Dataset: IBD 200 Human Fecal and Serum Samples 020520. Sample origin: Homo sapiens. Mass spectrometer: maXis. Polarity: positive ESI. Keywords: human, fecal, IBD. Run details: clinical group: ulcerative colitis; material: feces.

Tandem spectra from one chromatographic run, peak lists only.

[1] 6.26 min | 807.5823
Peak m/z	Abundance
357.279	5
358.282	2
415.282	100
416.286	27
417.289	4
433.293	12
434.295	3
608.419	3
608.924	2
609.421	1
807.575	1

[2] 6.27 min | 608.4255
Peak m/z	Abundance
339.270	4
357.280	100
358.284	28
359.287	3
403.267	6
403.769	3
412.275	12
412.774	4
421.276	4
431.248	6
449.258	14
467.265	4
599.916	3
608.419	7

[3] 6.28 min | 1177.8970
Peak m/z	Abundance
339.267	2
357.279	100
358.284	25
359.284	4
375.290	54
376.294	13
377.297	2
393.300	8
767.580	13
768.588	7
785.592	93
786.596	49
787.600	15
788.602	3

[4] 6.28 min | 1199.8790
Peak m/z	Abundance
415.282	75
416.286	21
417.287	3
433.293	9
434.293	2
608.420	1
807.574	100
808.578	48
809.581	15
810.582	3

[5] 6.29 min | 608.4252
Peak m/z	Abundance
189.164	3
353.165	3
357.278	100
358.285	37
359.291	8
403.270	7
403.772	7
412.273	13
421.286	6
431.246	8
432.248	3
449.262	7
450.258	3
608.420	9

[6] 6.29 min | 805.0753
Peak m/z	Abundance
357.282	2
415.282	100
416.286	25
417.289	3
433.293	12
434.298	2
608.419	6
608.924	4
609.421	2

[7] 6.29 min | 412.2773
Peak m/z	Abundance
81.070	5
107.087	7
135.118	7
149.132	5
161.130	6
175.149	6
195.138	7
215.179	10
247.170	7
321.261	6
339.266	7
357.278	100
358.285	14
397.311	24

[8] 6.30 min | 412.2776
Peak m/z	Abundance
95.086	10
119.086	7
135.115	7
145.101	5
147.117	9
149.132	6
159.118	6
161.133	6
195.139	8
215.179	7
221.156	8
357.279	100
358.284	22
397.310	33

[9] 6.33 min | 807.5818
Peak m/z	Abundance
357.277	2
397.147	1
413.266	87
414.269	27
415.202	1
415.282	100
416.284	23
417.281	3
418.299	1
433.292	12
434.294	2

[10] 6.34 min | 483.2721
Peak m/z	Abundance
123.045	6
209.078	6
243.077	6
295.120	5
383.233	5
435.255	20
436.247	7
437.265	100
438.267	21
439.266	11
455.271	7

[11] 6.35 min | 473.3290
Peak m/z	Abundance
80.948	15
81.070	7
197.081	8
251.130	5
413.242	10
414.257	5
429.232	6
431.264	8
437.263	15
447.236	5
467.266	12
473.325	100

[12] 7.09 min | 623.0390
Peak m/z	Abundance
125.992	5
331.952	6
351.967	10
373.965	5
393.970	16
413.977	11
415.972	10
455.987	20
475.995	15
477.989	33
540.006	92
541.011	11
558.018	32
623.031	100

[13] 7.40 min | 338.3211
Peak m/z	Abundance
157.019	6
268.299	100
269.303	17
296.256	6
302.153	6
338.318	37

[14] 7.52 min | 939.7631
Peak m/z	Abundance
339.221	2
345.239	42
346.239	1
357.232	4
358.234	1
375.241	3
639.487	100
640.490	33
641.493	9
642.493	2
643.479	2
645.508	1

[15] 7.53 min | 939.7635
Peak m/z	Abundance
339.217	2
345.238	38
346.235	2
357.234	4
375.243	3
639.487	100
640.489	39
641.494	9
642.501	1
643.481	2
645.505	2

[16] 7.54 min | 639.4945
Peak m/z	Abundance
137.057	4
237.114	3
321.211	15
322.215	6
339.221	56
340.222	7
341.161	5
341.223	4
345.239	13
357.231	100
358.235	24
375.242	52
376.243	7
639.490	30

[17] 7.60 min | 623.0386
Peak m/z	Abundance
323.255	7
331.960	6
351.960	7
393.968	18
413.977	9
415.972	9
455.990	11
475.995	14
477.988	28
540.006	100
541.009	7
558.014	27
559.024	6
623.031	86

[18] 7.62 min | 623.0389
Peak m/z	Abundance
289.945	6
323.258	5
331.956	6
393.972	17
413.976	11
415.973	14
455.987	17
475.996	21
477.991	32
478.996	7
540.005	100
541.003	13
558.016	25
623.031	92

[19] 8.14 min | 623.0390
Peak m/z	Abundance
289.944	6
331.954	7
351.960	6
353.957	6
393.970	8
413.983	7
415.974	10
455.987	11
475.996	21
477.988	34
540.008	98
541.017	8
558.016	29
623.031	100

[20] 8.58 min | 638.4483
Peak m/z	Abundance
158.081	14
161.131	9
175.151	9
189.132	9
201.163	23
215.180	15
304.188	8
321.256	16
323.146	12
325.215	11
339.270	29
340.273	18
414.299	100
415.304	37

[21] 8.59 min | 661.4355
Peak m/z	Abundance
123.040	5
177.089	4
179.073	3
195.100	5
242.852	3
281.097	3
436.248	3
436.284	6
438.304	3
439.216	5
454.293	100
455.297	34
456.298	5
495.263	7

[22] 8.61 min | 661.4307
Peak m/z	Abundance
128.949	10
193.082	9
354.168	6
454.293	100
455.297	47
456.301	8
495.259	5
551.336	12
642.425	8
661.429	26

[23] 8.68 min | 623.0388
Peak m/z	Abundance
331.953	9
333.950	6
351.962	7
393.970	23
413.980	9
415.972	14
455.984	11
457.987	8
475.992	18
477.990	47
540.007	98
541.014	11
558.015	37
623.032	100

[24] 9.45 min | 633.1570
Peak m/z	Abundance
158.964	7
179.069	4
226.949	7
237.119	5
242.848	6
252.875	4
291.225	4
295.158	4
357.075	7
633.150	100

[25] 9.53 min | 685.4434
Peak m/z	Abundance
99.042	5
123.042	24
137.058	12
181.081	5
184.886	6
195.100	11
205.080	5
211.096	5
226.955	12
341.163	8
342.778	6
345.155	5
599.449	6
685.437	100

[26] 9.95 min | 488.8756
Peak m/z	Abundance
158.963	53
181.085	39
216.924	100
218.922	37
226.950	69
263.084	27
297.132	40
310.834	25
321.162	30
339.144	24
486.242	26
486.371	98
487.248	36
487.316	41

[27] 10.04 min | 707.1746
Peak m/z	Abundance
195.101	6
200.954	13
226.950	15
237.110	12
250.110	9
251.140	6
295.151	9
305.141	6
309.167	6
369.161	6
607.386	7
703.374	9
705.352	7
707.172	100

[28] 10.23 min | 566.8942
Peak m/z	Abundance
158.963	11
226.951	100
237.111	7
251.127	10
267.123	9
278.149	7
280.124	6
355.124	7
362.927	21
430.916	10
461.327	6
565.259	12
565.306	14
565.374	10

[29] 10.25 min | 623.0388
Peak m/z	Abundance
158.965	12
200.951	8
226.951	17
237.109	10
269.940	8
289.941	8
413.977	12
415.969	15
475.996	21
477.989	30
540.005	81
540.996	7
558.022	19
623.033	100

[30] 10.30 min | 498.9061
Peak m/z	Abundance
90.977	20
123.042	35
137.057	10
158.965	52
164.082	11
165.050	10
181.083	21
193.082	16
197.078	10
226.952	100
237.107	13
311.148	18
497.235	15
497.263	18

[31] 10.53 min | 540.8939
Peak m/z	Abundance
123.042	11
137.060	9
153.051	9
200.953	100
223.101	12
226.953	14
235.130	8
237.109	16
295.153	23
336.929	19
352.178	10
404.910	9
538.295	8
539.270	21

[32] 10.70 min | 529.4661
Peak m/z	Abundance
64.978	16
90.976	100
123.042	25
124.048	23
158.965	47
190.922	11
195.094	21
197.080	21
200.952	14
226.951	70
237.111	15
397.190	13
510.347	11
527.441	24

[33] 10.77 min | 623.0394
Peak m/z	Abundance
90.978	13
123.043	22
158.965	27
216.922	21
226.952	34
237.109	14
413.979	12
455.991	11
475.998	14
477.987	34
540.006	100
541.012	11
558.016	28
623.032	93

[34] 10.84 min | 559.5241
Peak m/z	Abundance
80.948	5
90.979	5
158.965	19
193.082	4
197.078	8
200.951	8
216.925	19
218.921	6
226.950	23
230.990	4
283.112	4
557.436	8
557.486	9
559.517	100

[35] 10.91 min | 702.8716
Peak m/z	Abundance
123.041	11
158.962	18
195.099	6
200.955	12
216.919	6
226.952	100
237.110	7
239.091	5
294.935	6
327.138	7
362.926	16
430.914	7
643.538	6
701.115	6

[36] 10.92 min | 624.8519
Peak m/z	Abundance
90.978	4
158.967	4
175.034	2
200.956	2
216.921	4
226.952	8
351.182	2
393.973	4
475.997	2
477.994	5
540.004	10
558.013	5
622.030	100
623.029	16

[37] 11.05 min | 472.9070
Peak m/z	Abundance
64.978	11
123.042	23
137.057	9
158.964	10
197.081	10
200.952	100
209.078	9
223.096	7
226.954	6
237.108	9
341.152	8
470.428	7
471.221	8
471.319	7

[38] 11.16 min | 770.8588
Peak m/z	Abundance
90.977	13
123.044	11
158.966	23
171.104	6
200.957	12
216.929	9
226.951	100
237.113	11
253.101	7
281.153	9
362.928	40
423.204	10
430.914	19
498.894	7

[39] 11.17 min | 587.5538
Peak m/z	Abundance
80.948	10
90.978	27
123.041	13
158.964	7
181.083	9
197.079	14
200.953	16
209.078	6
226.953	18
237.110	8
252.876	16
279.116	12
585.484	12
587.550	100

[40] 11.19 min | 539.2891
Peak m/z	Abundance
64.978	17
90.978	7
123.042	9
200.952	100
209.079	8
226.952	13
237.107	16
251.129	10
256.260	11
279.139	6
282.280	10
295.152	7
351.176	7
537.252	9

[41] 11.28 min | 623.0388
Peak m/z	Abundance
90.978	20
123.043	16
137.060	22
158.966	14
195.096	10
200.950	12
216.920	29
226.953	34
393.974	12
475.994	20
477.990	25
540.005	100
558.009	19
623.033	74

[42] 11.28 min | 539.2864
Peak m/z	Abundance
64.978	14
123.041	22
181.087	20
193.082	8
195.100	9
200.952	100
233.116	9
282.278	19
293.139	13
307.147	10
353.159	9
407.201	9
537.248	11
537.291	10

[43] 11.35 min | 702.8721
Peak m/z	Abundance
90.976	9
123.041	9
158.963	20
181.083	12
200.953	20
206.894	7
216.925	18
226.952	100
293.137	7
362.932	11
384.174	7
430.913	14
645.375	10
671.386	20

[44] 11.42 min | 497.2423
Peak m/z	Abundance
90.977	100
123.041	16
135.078	7
158.965	75
179.107	9
209.081	13
221.117	8
226.953	35
237.108	10
251.089	7
251.132	11
318.798	7
351.168	7
437.214	7

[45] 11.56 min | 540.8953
Peak m/z	Abundance
64.977	22
90.976	9
123.042	11
158.964	14
179.067	13
193.091	8
200.953	100
205.045	8
237.107	9
251.091	8
256.262	9
284.296	10
295.153	11
539.288	15

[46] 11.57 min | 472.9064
Peak m/z	Abundance
64.978	11
83.062	8
123.041	8
151.077	6
158.967	7
165.096	7
181.082	5
193.082	6
197.080	7
200.952	100
209.077	15
226.951	9
336.924	8
417.299	5

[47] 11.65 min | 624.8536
Peak m/z	Abundance
90.977	5
123.042	5
158.963	3
209.081	3
216.921	5
218.923	3
226.950	12
353.955	2
475.996	3
477.987	4
540.006	13
558.020	4
622.030	100
623.032	21

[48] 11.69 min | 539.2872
Peak m/z	Abundance
64.978	9
83.061	7
137.058	7
181.078	7
182.087	8
200.952	100
209.080	7
225.070	7
237.111	10
256.269	10
309.171	8
311.293	10
336.924	6
537.304	9

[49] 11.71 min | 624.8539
Peak m/z	Abundance
90.978	3
123.042	4
158.964	9
216.922	5
218.919	3
226.951	9
413.975	3
455.986	3
475.993	3
477.991	5
540.008	13
558.018	4
622.029	100
623.033	17

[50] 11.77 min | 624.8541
Peak m/z	Abundance
90.976	2
158.964	4
200.953	3
216.921	8
218.923	2
226.954	14
351.964	2
393.971	2
415.975	2
477.994	3
540.004	11
558.016	3
622.029	100
623.035	14

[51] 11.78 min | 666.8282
Peak m/z	Abundance
83.061	7
123.042	9
158.964	10
200.950	9
226.952	100
251.122	8
293.135	7
299.118	7
326.896	8
362.926	18
365.168	7
394.899	7
663.459	8
665.308	9

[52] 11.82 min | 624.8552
Peak m/z	Abundance
90.977	4
123.043	4
158.966	3
197.083	2
200.954	6
216.924	6
218.919	3
226.951	11
351.958	3
352.899	2
540.009	12
558.017	5
622.029	100
623.034	19

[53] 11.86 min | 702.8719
Peak m/z	Abundance
90.978	13
158.965	12
181.085	6
200.954	7
216.922	5
226.952	100
227.957	12
228.958	3
251.125	6
294.938	12
325.120	4
362.927	31
430.914	13
641.578	5

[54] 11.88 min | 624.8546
Peak m/z	Abundance
90.977	2
123.040	5
137.058	2
158.963	4
179.069	2
200.953	3
216.922	6
226.952	11
323.148	2
477.990	4
540.010	11
558.015	4
622.029	100
623.032	14

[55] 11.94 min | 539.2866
Peak m/z	Abundance
64.978	22
123.042	19
158.966	16
179.068	19
195.097	18
200.953	100
237.109	16
253.106	12
256.269	11
283.263	10
284.293	17
295.151	18
311.293	18
537.261	16

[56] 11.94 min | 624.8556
Peak m/z	Abundance
90.977	4
123.042	5
137.059	4
158.963	7
200.954	4
216.923	13
218.916	3
226.953	23
351.177	3
477.986	6
540.007	15
558.020	9
622.030	100
623.033	18

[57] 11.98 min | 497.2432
Peak m/z	Abundance
83.060	9
90.977	84
123.043	17
132.985	8
137.057	9
158.964	100
209.081	8
221.113	13
226.954	48
235.132	11
267.121	8
309.130	8
408.784	8
495.252	9

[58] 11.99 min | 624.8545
Peak m/z	Abundance
90.976	4
123.043	5
158.963	7
200.953	5
209.077	2
216.921	6
226.951	12
352.897	2
455.986	2
477.990	5
540.009	11
558.014	3
622.029	100
623.033	23

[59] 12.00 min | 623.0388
Peak m/z	Abundance
200.954	12
216.924	14
226.953	78
294.941	17
295.151	17
311.145	9
325.163	8
351.179	11
352.902	21
354.897	11
540.008	10
621.357	9
621.411	8
623.030	100

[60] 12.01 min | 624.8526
Peak m/z	Abundance
90.977	3
137.059	5
158.964	7
179.068	2
200.955	2
209.079	2
216.924	6
226.952	14
237.108	3
477.990	5
540.009	11
558.019	4
622.029	100
623.034	22

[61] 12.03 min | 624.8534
Peak m/z	Abundance
90.978	4
123.042	4
158.964	6
193.087	2
200.954	5
216.923	9
226.952	16
237.110	4
267.121	3
477.987	7
540.004	13
558.013	5
622.029	100
623.030	16

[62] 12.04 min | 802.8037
Peak m/z	Abundance
123.042	16
181.081	8
200.953	15
209.121	7
226.950	100
237.114	16
253.103	8
271.116	8
311.143	9
336.925	16
362.926	10
430.916	12
799.685	8
800.655	7

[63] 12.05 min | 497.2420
Peak m/z	Abundance
90.976	74
123.042	18
158.965	100
165.054	8
179.068	11
179.100	8
181.092	10
209.082	9
219.092	7
223.093	12
226.951	99
237.110	20
267.122	8
295.155	8

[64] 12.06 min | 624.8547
Peak m/z	Abundance
90.977	3
158.964	8
197.077	2
200.951	6
216.922	9
226.953	13
237.109	3
393.973	5
475.997	2
477.984	6
540.005	11
558.018	4
622.029	100
623.032	15

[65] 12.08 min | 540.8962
Peak m/z	Abundance
123.040	9
137.060	8
158.963	10
181.047	7
195.100	8
200.952	100
209.080	11
235.132	8
237.111	15
256.259	11
267.121	9
293.131	7
311.301	10
539.287	8

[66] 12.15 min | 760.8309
Peak m/z	Abundance
83.062	6
123.042	23
137.058	8
158.963	15
200.951	15
216.924	38
218.919	19
226.951	100
295.154	8
336.922	7
352.895	31
362.925	21
420.886	29
430.912	11

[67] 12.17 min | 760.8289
Peak m/z	Abundance
123.043	7
158.965	22
200.951	15
216.925	29
226.951	100
336.929	10
352.896	30
354.894	7
361.227	7
362.926	13
420.882	9
422.884	12
430.912	13
758.647	7

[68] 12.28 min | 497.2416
Peak m/z	Abundance
90.977	85
123.042	19
139.036	6
158.964	100
179.102	5
181.089	10
197.079	6
226.952	53
227.957	6
235.130	10
237.109	6
251.123	5
253.102	5
267.118	8

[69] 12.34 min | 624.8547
Peak m/z	Abundance
90.978	4
137.057	2
158.964	7
200.951	4
216.925	9
226.951	15
393.972	4
476.007	3
477.989	5
540.007	8
541.007	3
558.025	4
622.028	100
623.032	20

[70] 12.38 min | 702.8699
Peak m/z	Abundance
90.977	4
123.039	5
158.963	13
164.082	3
197.080	4
200.952	5
212.101	3
226.952	100
227.957	8
294.936	7
336.925	4
362.925	22
430.915	6
700.603	5

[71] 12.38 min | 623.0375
Peak m/z	Abundance
80.948	13
90.976	19
123.040	20
158.966	20
200.952	25
216.924	53
226.952	66
351.180	12
393.969	16
477.984	30
540.004	95
558.020	21
621.404	17
623.034	100

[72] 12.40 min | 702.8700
Peak m/z	Abundance
90.978	5
123.042	3
137.056	4
158.965	12
177.089	3
193.085	5
200.952	6
226.952	100
227.959	5
237.108	4
362.926	14
430.912	6
441.219	4
699.635	4

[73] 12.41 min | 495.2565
Peak m/z	Abundance
90.977	58
123.043	17
158.964	100
159.967	9
163.076	9
177.088	7
181.081	10
193.084	8
222.083	8
226.951	42
237.109	10
253.107	9
435.206	8
493.233	12

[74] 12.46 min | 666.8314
Peak m/z	Abundance
123.041	14
158.963	14
200.954	17
216.919	10
223.102	10
226.952	100
237.115	10
253.107	10
267.120	9
326.902	11
336.922	12
362.925	15
664.455	11
665.316	15

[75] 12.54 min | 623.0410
Peak m/z	Abundance
90.976	24
121.062	13
158.964	20
197.080	15
200.953	19
216.922	31
218.919	14
226.951	67
251.130	13
352.907	16
455.981	29
475.988	17
477.993	19
540.007	100

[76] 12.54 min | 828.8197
Peak m/z	Abundance
123.042	19
158.965	20
195.107	12
197.082	14
200.952	13
209.086	14
216.920	33
226.951	100
294.937	13
352.896	23
362.926	22
420.892	24
430.913	10
488.871	14

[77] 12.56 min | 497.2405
Peak m/z	Abundance
90.977	100
123.044	18
158.964	96
177.086	10
197.077	11
209.076	9
226.953	94
237.110	18
253.106	11
255.118	9
293.136	13
367.171	9
439.232	9
495.256	13

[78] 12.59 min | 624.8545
Peak m/z	Abundance
123.041	4
137.058	4
158.964	5
200.953	8
216.922	5
226.953	17
237.110	4
475.988	4
477.985	3
540.006	11
541.003	4
558.024	3
622.028	100
623.031	15

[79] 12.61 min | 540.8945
Peak m/z	Abundance
64.979	8
90.976	9
123.042	7
137.056	10
181.083	7
193.084	8
195.100	7
197.076	7
200.952	100
209.076	8
237.111	16
257.274	7
295.151	8
311.299	11

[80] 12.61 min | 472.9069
Peak m/z	Abundance
64.978	5
90.978	7
123.043	17
191.075	5
193.083	7
200.952	100
209.075	11
216.921	5
223.096	5
226.951	8
318.228	5
407.206	5
471.218	7
471.323	9

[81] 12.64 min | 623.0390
Peak m/z	Abundance
90.977	14
123.042	14
158.968	26
200.954	16
216.924	14
226.952	61
393.971	20
413.980	22
415.970	14
475.995	19
477.988	42
540.008	84
558.019	31
623.032	100

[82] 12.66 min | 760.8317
Peak m/z	Abundance
90.977	10
158.966	18
195.095	11
200.952	16
216.925	31
226.951	100
237.109	13
336.927	17
352.899	35
354.892	10
362.925	24
420.887	22
422.877	14
430.916	8

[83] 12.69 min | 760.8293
Peak m/z	Abundance
90.976	10
123.042	14
158.963	21
200.952	15
216.924	63
218.924	10
226.951	100
336.925	10
347.143	8
352.897	33
354.899	10
362.924	15
420.891	18
430.913	12

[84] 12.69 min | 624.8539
Peak m/z	Abundance
90.978	5
158.963	9
195.102	3
200.953	6
216.924	6
218.918	4
226.952	12
393.977	3
455.989	4
477.990	4
540.011	11
558.016	5
622.028	100
623.034	15

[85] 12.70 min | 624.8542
Peak m/z	Abundance
90.977	3
123.041	6
158.965	9
200.953	7
216.923	6
218.921	3
226.952	15
237.110	4
455.988	2
477.992	3
540.008	15
558.008	3
622.028	100
623.030	16

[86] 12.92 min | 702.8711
Peak m/z	Abundance
90.975	4
158.964	21
181.085	2
197.080	3
200.952	3
203.102	2
226.952	100
227.956	3
237.114	3
253.109	2
294.940	8
362.926	14
430.912	6
699.607	3

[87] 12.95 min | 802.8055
Peak m/z	Abundance
90.976	11
158.966	15
159.039	8
179.105	8
200.952	18
226.953	100
227.951	8
294.939	9
326.900	11
336.927	27
362.925	29
367.168	9
394.899	9
430.911	19

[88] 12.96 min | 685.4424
Peak m/z	Abundance
90.977	6
123.041	4
158.962	5
193.118	2
200.950	3
209.078	4
216.922	9
226.953	13
237.113	4
309.166	2
329.150	2
683.344	2
683.628	6
685.436	100

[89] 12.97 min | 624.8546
Peak m/z	Abundance
90.977	4
123.041	4
158.965	3
200.954	4
216.923	7
218.918	4
226.953	15
237.115	4
352.909	2
477.992	2
540.002	10
558.019	5
622.028	100
623.032	18

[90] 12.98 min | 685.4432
Peak m/z	Abundance
123.042	2
137.057	2
158.964	4
181.082	2
200.954	2
216.923	9
226.953	10
237.109	2
251.125	4
253.101	2
295.145	2
683.345	2
683.642	4
685.436	100

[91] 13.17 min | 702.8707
Peak m/z	Abundance
90.977	7
123.042	1
158.965	23
159.965	1
200.951	2
226.952	100
227.956	4
228.956	1
294.940	7
362.926	18
363.930	2
430.916	11
431.918	2
498.901	1
